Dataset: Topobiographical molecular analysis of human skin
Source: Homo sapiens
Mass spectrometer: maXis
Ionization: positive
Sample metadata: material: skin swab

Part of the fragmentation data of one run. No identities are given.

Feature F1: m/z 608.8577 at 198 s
106.079, int 26
111.048, int 22
113.062, int 25
127.041, int 23
133.086, int 48
231.119, int 21
241.099, int 20
273.164, int 19
287.150, int 20
309.158, int 22
318.171, int 19
339.212, int 20
365.137, int 48
393.206, int 33
429.149, int 19
435.143, int 19
437.232, int 26
514.302, int 19
525.282, int 25
529.944, int 20
550.563, int 20
552.010, int 20
586.303, int 20
586.953, int 20
589.347, int 29
597.860, int 57
598.357, int 34
599.365, int 24
599.914, int 20
600.330, int 43
600.835, int 48
601.336, int 29
602.360, int 20
606.367, int 100
606.866, int 61
607.269, int 25

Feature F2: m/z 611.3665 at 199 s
131.073, int 29
133.084, int 57
177.113, int 50
199.098, int 46
205.121, int 26
212.142, int 26
233.066, int 26
250.153, int 30
251.129, int 26
283.184, int 29
303.147, int 30
307.106, int 27
327.211, int 26
347.211, int 30
367.201, int 38
382.196, int 31
394.194, int 27
415.749, int 27
427.235, int 33
429.663, int 26
447.192, int 29
492.282, int 50
492.790, int 30
503.321, int 36
512.223, int 37
545.829, int 29
600.332, int 100
600.824, int 48
608.302, int 42
608.342, int 27
608.683, int 31
608.850, int 76
609.237, int 37
609.275, int 39
609.342, int 94
609.855, int 37

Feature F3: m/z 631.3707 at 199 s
131.074, int 10
133.086, int 14
151.096, int 15
177.111, int 16
181.046, int 11
215.091, int 10
217.107, int 12
261.128, int 18
305.155, int 15
313.099, int 12
316.196, int 12
351.176, int 26
375.197, int 13
393.211, int 11
437.238, int 16
481.259, int 17
482.253, int 11
516.669, int 10
526.297, int 15
608.321, int 13
611.359, int 12
612.385, int 10
619.870, int 54
620.374, int 30
620.870, int 18
622.349, int 100
622.423, int 10
622.845, int 34
623.353, int 26
628.379, int 68
628.884, int 56
629.237, int 17
629.390, int 18
631.364, int 88

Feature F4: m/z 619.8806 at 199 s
95.056, int 37
115.075, int 35
133.085, int 48
137.058, int 66
143.107, int 38
155.072, int 55
173.096, int 34
181.054, int 32
217.071, int 32
242.054, int 42
261.126, int 52
271.180, int 40
278.129, int 34
298.141, int 35
301.115, int 35
307.158, int 40
309.166, int 32
327.175, int 34
335.177, int 43
338.703, int 43
344.081, int 34
349.191, int 54
393.207, int 32
429.205, int 34
443.177, int 37
459.241, int 45
480.207, int 37
504.178, int 34
527.713, int 35
530.123, int 32
535.327, int 37
543.319, int 38
605.350, int 45
611.360, int 100
611.848, int 57
612.361, int 58

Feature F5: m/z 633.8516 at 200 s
96.056, int 12
101.040, int 10
111.043, int 12
113.056, int 10
133.085, int 35
150.085, int 10
195.104, int 10
201.092, int 10
207.136, int 16
249.148, int 10
266.051, int 10
272.153, int 12
281.157, int 10
283.175, int 12
291.162, int 10
310.169, int 10
331.180, int 16
335.176, int 11
351.213, int 16
437.235, int 13
441.204, int 10
481.258, int 12
489.743, int 10
558.320, int 10
558.823, int 10
561.637, int 10
568.821, int 11
622.348, int 10
622.844, int 13
623.350, int 10
630.325, int 16
630.863, int 46
631.357, int 20
632.214, int 17
632.349, int 16
633.859, int 100

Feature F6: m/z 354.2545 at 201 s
103.076, int 58
104.081, int 27
129.091, int 66
130.091, int 21
131.073, int 12
133.086, int 29
136.082, int 11
147.103, int 100
173.045, int 13
173.118, int 62
177.114, int 20
191.129, int 42
192.127, int 11
208.182, int 12
209.068, int 13
212.084, int 11
221.057, int 11
225.107, int 11
226.099, int 14
235.095, int 12
274.115, int 12
289.134, int 24
293.191, int 12
305.196, int 13
307.142, int 26
316.111, int 12
320.154, int 12
325.164, int 12
329.121, int 17
329.192, int 13
334.134, int 14
337.221, int 65
338.221, int 17
351.205, int 27
352.176, int 39
352.217, int 48

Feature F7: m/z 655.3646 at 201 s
133.086, int 19
134.093, int 10
214.122, int 9
215.100, int 9
217.108, int 9
287.035, int 9
345.214, int 9
351.207, int 12
365.094, int 9
393.214, int 11
421.195, int 10
427.120, int 9
445.235, int 9
469.149, int 11
481.267, int 12
486.221, int 9
525.289, int 11
533.677, int 10
545.225, int 9
569.307, int 12
614.468, int 11
642.893, int 9
644.367, int 66
644.858, int 27
644.868, int 12
645.362, int 12
651.675, int 9
651.920, int 13
652.349, int 41
652.875, int 97
653.215, int 14
653.376, int 100

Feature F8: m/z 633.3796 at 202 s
114.067, int 5
127.075, int 6
133.088, int 24
139.078, int 5
146.105, int 5
147.085, int 9
195.120, int 5
219.125, int 6
228.040, int 5
232.130, int 5
239.143, int 8
243.113, int 5
244.103, int 5
270.156, int 5
287.141, int 5
300.143, int 5
313.089, int 5
335.192, int 5
363.167, int 5
365.138, int 10
367.211, int 8
399.111, int 5
448.255, int 6
467.153, int 7
496.006, int 6
507.276, int 5
514.286, int 8
530.815, int 5
547.065, int 5
558.823, int 5
562.052, int 6
600.221, int 6
611.889, int 6
618.126, int 5
630.860, int 6
633.371, int 100

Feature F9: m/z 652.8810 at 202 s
133.086, int 11
159.072, int 5
182.091, int 8
194.111, int 6
206.116, int 5
228.115, int 5
232.126, int 5
261.129, int 6
305.154, int 5
335.189, int 7
461.276, int 6
481.257, int 6
525.285, int 10
565.672, int 5
570.330, int 6
603.166, int 5
633.864, int 6
634.164, int 5
641.885, int 20
642.382, int 15
642.883, int 8
644.364, int 13
644.859, int 14
645.369, int 7
647.663, int 7
649.831, int 8
650.394, int 44
650.551, int 7
650.899, int 37
652.873, int 100

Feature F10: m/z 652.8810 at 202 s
133.086, int 15
137.061, int 8
177.114, int 8
181.086, int 7
217.104, int 7
288.148, int 6
327.110, int 6
337.095, int 7
349.190, int 14
393.211, int 7
481.268, int 8
496.228, int 6
509.258, int 5
525.289, int 8
565.417, int 6
609.315, int 7
633.370, int 6
635.344, int 8
641.887, int 11
642.372, int 5
642.903, int 6
643.383, int 9
644.362, int 22
644.859, int 15
645.371, int 13
649.162, int 6
649.760, int 6
650.397, int 45
650.617, int 8
650.899, int 43
651.210, int 7
651.316, int 6
652.873, int 100

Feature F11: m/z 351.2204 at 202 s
93.050, int 54
103.073, int 60
117.091, int 60
123.080, int 57
159.006, int 57
161.066, int 87
173.120, int 57
209.070, int 54
221.110, int 54
235.092, int 100
245.144, int 51
252.107, int 73
265.031, int 62
272.078, int 57
277.099, int 57
279.154, int 51
293.140, int 81
293.208, int 38
294.135, int 65
307.142, int 78
311.117, int 62
311.315, int 54
326.269, int 60
333.200, int 38
349.160, int 89
349.206, int 46

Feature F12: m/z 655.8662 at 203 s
93.073, int 9
95.050, int 10
102.067, int 9
105.062, int 10
133.086, int 19
159.119, int 9
177.110, int 14
205.046, int 11
222.152, int 8
237.136, int 8
239.149, int 8
241.124, int 10
243.125, int 14
265.128, int 9
274.197, int 9
311.133, int 14
327.204, int 11
337.128, int 9
349.181, int 11
377.218, int 8
382.228, int 11
393.181, int 12
437.240, int 10
536.224, int 9
558.327, int 13
644.369, int 15
645.373, int 10
652.338, int 14
652.870, int 62
653.220, int 15
653.371, int 46
653.653, int 9
653.876, int 26
654.095, int 10
654.366, int 21
655.876, int 100

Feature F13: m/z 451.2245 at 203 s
99.043, int 5
111.043, int 4
127.078, int 5
129.053, int 4
139.043, int 3
155.069, int 25
157.064, int 3
168.113, int 3
173.082, int 32
174.081, int 3
175.078, int 3
177.110, int 4
185.113, int 4
197.776, int 3
199.095, int 4
217.107, int 100
218.108, int 14
219.112, int 5
235.116, int 6
261.135, int 21
262.136, int 5
323.171, int 4
325.225, int 3
345.149, int 11
346.166, int 4
350.137, int 3
389.179, int 10
393.188, int 3
433.206, int 69
434.210, int 27
449.278, int 4

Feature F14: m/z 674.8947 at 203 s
91.046, int 9
123.075, int 8
133.086, int 24
163.076, int 14
177.113, int 13
181.052, int 15
182.050, int 11
199.102, int 10
200.143, int 14
201.120, int 9
243.123, int 10
287.145, int 10
288.128, int 10
349.186, int 16
393.212, int 18
393.914, int 9
415.228, int 9
435.199, int 8
437.240, int 17
438.228, int 10
481.260, int 11
577.178, int 9
613.337, int 9
655.374, int 10
656.411, int 9
663.896, int 34
664.393, int 20
665.392, int 12
666.378, int 44
666.872, int 24
667.370, int 9
668.296, int 10
671.193, int 9
672.413, int 100
672.914, int 74
673.187, int 9

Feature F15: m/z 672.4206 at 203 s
89.059, int 27
133.084, int 37
139.076, int 27
155.069, int 44
177.111, int 36
181.050, int 74
188.109, int 27
195.131, int 35
213.108, int 34
235.129, int 38
241.086, int 27
287.147, int 27
296.037, int 26
305.155, int 72
309.189, int 40
325.090, int 34
343.096, int 36
349.190, int 35
393.217, int 35
419.231, int 31
481.267, int 33
482.264, int 31
553.782, int 26
580.522, int 25
584.000, int 26
596.058, int 28
649.841, int 29
655.367, int 31
663.894, int 87
664.399, int 85
664.890, int 57
666.372, int 100
666.877, int 47
669.340, int 26

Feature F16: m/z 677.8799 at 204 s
133.087, int 12
151.041, int 5
151.100, int 7
177.111, int 8
210.085, int 5
221.141, int 6
226.138, int 5
243.118, int 8
245.119, int 5
261.129, int 7
298.183, int 5
305.158, int 10
337.094, int 6
338.202, int 5
349.186, int 10
350.185, int 8
351.183, int 5
365.134, int 5
367.207, int 5
393.219, int 5
421.217, int 5
422.923, int 5
437.240, int 8
438.247, int 9
473.206, int 6
481.264, int 14
514.818, int 5
525.293, int 6
590.808, int 5
666.375, int 23
666.875, int 19
668.872, int 7
674.366, int 17
674.880, int 100
675.387, int 47
675.887, int 24

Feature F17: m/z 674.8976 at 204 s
133.085, int 23
151.041, int 9
155.064, int 11
169.054, int 11
177.109, int 9
181.054, int 10
287.144, int 12
288.158, int 9
305.164, int 13
312.066, int 10
327.205, int 10
335.176, int 10
343.107, int 18
349.184, int 12
350.213, int 9
383.220, int 10
393.203, int 11
481.259, int 15
525.281, int 11
569.301, int 16
570.332, int 10
593.140, int 9
613.390, int 10
656.382, int 9
663.897, int 22
664.394, int 34
664.896, int 13
666.048, int 10
666.379, int 20
666.876, int 28
667.367, int 12
672.411, int 68
672.912, int 42
674.889, int 100

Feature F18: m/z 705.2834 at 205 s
107.048, int 9
123.044, int 9
133.080, int 9
169.061, int 9
177.096, int 10
181.049, int 100
181.113, int 13
182.049, int 14
183.160, int 11
199.062, int 9
199.090, int 10
206.996, int 9
268.108, int 10
279.135, int 9
293.198, int 9
296.154, int 11
297.209, int 11
336.147, int 10
336.191, int 9
340.152, int 9
343.105, int 24
347.319, int 11
354.088, int 10
370.174, int 15
440.299, int 9
476.382, int 10
506.189, int 10
602.303, int 9
648.691, int 11
672.405, int 11
696.863, int 12
697.910, int 9
699.934, int 15
700.411, int 14
700.927, int 11
702.364, int 11

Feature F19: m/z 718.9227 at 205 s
99.047, int 17
125.057, int 18
133.084, int 40
145.100, int 18
181.052, int 37
185.135, int 24
239.144, int 18
244.131, int 18
261.171, int 25
291.156, int 18
306.124, int 21
313.150, int 19
325.157, int 18
326.090, int 26
331.150, int 21
333.161, int 18
349.186, int 24
393.215, int 35
394.210, int 17
419.219, int 20
437.231, int 27
481.261, int 21
482.272, int 17
525.297, int 18
552.866, int 18
667.049, int 17
674.240, int 22
707.923, int 22
708.921, int 27
710.398, int 24
716.363, int 18
716.430, int 100
716.940, int 65
717.384, int 20

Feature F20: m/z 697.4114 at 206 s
95.052, int 7
133.087, int 16
148.078, int 7
199.098, int 11
201.056, int 8
217.107, int 7
239.146, int 12
261.129, int 12
271.105, int 8
287.150, int 8
327.166, int 7
349.186, int 8
351.189, int 11
371.161, int 7
391.108, int 9
393.207, int 10
419.232, int 8
437.231, int 12
481.265, int 27
525.286, int 9
547.269, int 7
548.265, int 7
569.305, int 7
570.316, int 10
684.772, int 7
685.906, int 18
686.413, int 13
686.904, int 10
688.390, int 10
688.894, int 23
689.392, int 11
694.419, int 53
694.923, int 48
695.423, int 12
695.434, int 20
697.402, int 100

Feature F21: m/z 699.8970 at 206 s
113.057, int 10
133.085, int 12
177.092, int 18
177.110, int 11
181.048, int 22
188.103, int 13
194.110, int 12
203.119, int 11
221.109, int 12
234.173, int 10
241.133, int 10
287.136, int 17
305.155, int 14
343.103, int 32
345.166, int 12
349.197, int 14
351.211, int 13
366.092, int 10
385.133, int 16
393.203, int 12
437.246, int 13
613.348, int 14
613.661, int 11
681.363, int 13
688.389, int 19
688.888, int 23
689.393, int 15
695.935, int 19
696.376, int 27
696.901, int 94
697.258, int 30
697.400, int 100
697.908, int 65
698.251, int 11

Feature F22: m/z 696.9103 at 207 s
107.054, int 12
133.088, int 50
137.053, int 14
155.068, int 25
163.073, int 13
177.112, int 22
201.117, int 12
234.160, int 12
265.141, int 12
272.094, int 13
299.072, int 13
307.151, int 13
332.181, int 13
337.099, int 13
349.180, int 14
351.221, int 17
382.733, int 14
481.262, int 13
493.274, int 13
525.284, int 13
531.832, int 13
548.778, int 14
565.015, int 13
601.215, int 13
626.343, int 14
678.416, int 14
680.102, int 13
686.401, int 20
688.393, int 21
689.018, int 14
693.885, int 16
694.422, int 46
694.925, int 43
695.228, int 36
695.331, int 16
696.901, int 100

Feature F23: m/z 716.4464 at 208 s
133.087, int 91
135.070, int 22
151.078, int 22
177.110, int 21
181.049, int 77
183.060, int 23
199.059, int 32
201.134, int 35
217.108, int 25
260.106, int 24
283.181, int 30
325.089, int 30
343.102, int 100
355.878, int 24
357.160, int 22
373.177, int 27
379.713, int 23
391.199, int 29
393.210, int 44
407.250, int 22
466.792, int 24
478.153, int 22
481.264, int 34
492.254, int 21
515.301, int 21
525.295, int 69
526.288, int 23
558.362, int 23
565.928, int 28
569.315, int 24
697.359, int 30
699.890, int 32
707.912, int 50
708.931, int 29
710.404, int 28
710.892, int 37

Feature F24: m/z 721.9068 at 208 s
141.097, int 10
157.084, int 10
181.051, int 13
207.088, int 10
219.156, int 11
221.134, int 10
231.089, int 9
276.186, int 10
305.162, int 14
327.207, int 11
343.100, int 15
344.111, int 21
376.238, int 11
388.248, int 10
407.107, int 11
418.209, int 9
437.230, int 11
479.193, int 9
481.260, int 18
501.810, int 10
525.291, int 9
554.610, int 11
577.952, int 10
580.344, int 10
593.886, int 9
625.383, int 10
644.242, int 9
661.335, int 10
678.703, int 9
703.391, int 9
718.387, int 27
718.718, int 9
718.911, int 69
719.409, int 64
719.915, int 34
721.901, int 100

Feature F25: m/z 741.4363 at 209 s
133.086, int 30
137.055, int 14
177.111, int 18
217.113, int 13
283.167, int 13
312.161, int 13
359.126, int 12
375.207, int 20
393.215, int 18
437.237, int 21
440.223, int 12
452.120, int 13
463.268, int 18
467.132, int 13
481.257, int 17
500.938, int 18
551.776, int 12
569.315, int 23
635.321, int 20
668.852, int 13
679.351, int 14
695.230, int 28
713.897, int 13
721.456, int 13
729.939, int 23
730.441, int 18
732.104, int 13
732.413, int 17
737.636, int 13
738.447, int 63
738.950, int 74
739.209, int 45
739.291, int 28
739.326, int 13
739.452, int 55
741.427, int 100

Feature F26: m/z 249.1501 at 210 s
137.135, int 6
146.096, int 5
147.056, int 6
149.081, int 5
168.075, int 5
171.078, int 9
172.020, int 6
173.136, int 5
185.083, int 5
191.104, int 5
193.118, int 5
195.124, int 5
207.031, int 5
229.074, int 5
229.127, int 6
230.102, int 6
236.127, int 8
245.067, int 5
247.132, int 4
249.147, int 100

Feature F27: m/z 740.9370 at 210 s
109.065, int 24
133.086, int 25
155.073, int 15
168.106, int 18
175.098, int 14
177.116, int 22
188.103, int 15
197.125, int 28
277.105, int 15
327.207, int 18
331.874, int 20
349.093, int 19
375.211, int 15
383.212, int 19
415.191, int 15
481.271, int 22
492.471, int 22
504.263, int 19
509.289, int 16
535.309, int 16
551.245, int 16
551.312, int 22
569.313, int 18
570.319, int 15
632.304, int 15
655.377, int 16
694.341, int 17
696.407, int 15
699.911, int 15
729.931, int 27
730.427, int 19
732.449, int 16
732.910, int 27
738.450, int 100
738.948, int 73
739.221, int 58

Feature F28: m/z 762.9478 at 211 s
127.077, int 8
133.084, int 16
153.057, int 10
167.071, int 12
175.114, int 16
177.114, int 9
181.052, int 39
182.053, int 11
235.096, int 9
277.132, int 9
283.175, int 9
330.112, int 14
331.121, int 10
343.102, int 73
344.102, int 10
359.092, int 10
383.146, int 27
401.155, int 22
419.173, int 9
423.201, int 8
424.240, int 11
454.265, int 8
481.269, int 11
553.277, int 9
569.314, int 9
618.116, int 9
675.098, int 9
675.739, int 9
736.177, int 11
751.940, int 9
754.420, int 15
758.915, int 14
760.460, int 94
760.961, int 60
761.261, int 13
762.944, int 100

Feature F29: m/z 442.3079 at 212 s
103.076, int 6
111.078, int 5
117.088, int 4
124.039, int 4
129.092, int 19
130.085, int 5
133.086, int 6
144.059, int 4
147.101, int 29
149.107, int 5
153.088, int 4
161.112, int 4
167.107, int 4
173.117, int 19
175.122, int 4
176.096, int 4
177.103, int 7
191.132, int 11
213.096, int 4
225.113, int 4
235.098, int 4
235.155, int 5
243.122, int 4
258.041, int 4
283.175, int 4
332.113, int 4
333.131, int 4
339.143, int 4
385.246, int 4
397.168, int 4
407.238, int 4
423.467, int 5
425.274, int 17
425.744, int 4
439.698, int 5
442.301, int 100

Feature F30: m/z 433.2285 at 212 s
107.049, int 37
108.053, int 9
121.065, int 7
131.050, int 37
132.053, int 7
133.065, int 18
144.061, int 6
147.080, int 12
149.058, int 10
154.079, int 6
157.064, int 7
173.096, int 12
174.099, int 5
183.089, int 9
186.098, int 5
187.113, int 21
189.124, int 8
201.109, int 6
203.070, int 8
209.081, int 8
211.112, int 7
213.128, int 17
225.090, int 8
227.104, int 5
249.152, int 5
254.128, int 6
283.165, int 9
307.169, int 100
308.173, int 25
317.114, int 5
349.181, int 39
350.181, int 10
361.179, int 47
362.184, int 12
379.184, int 12
415.879, int 6
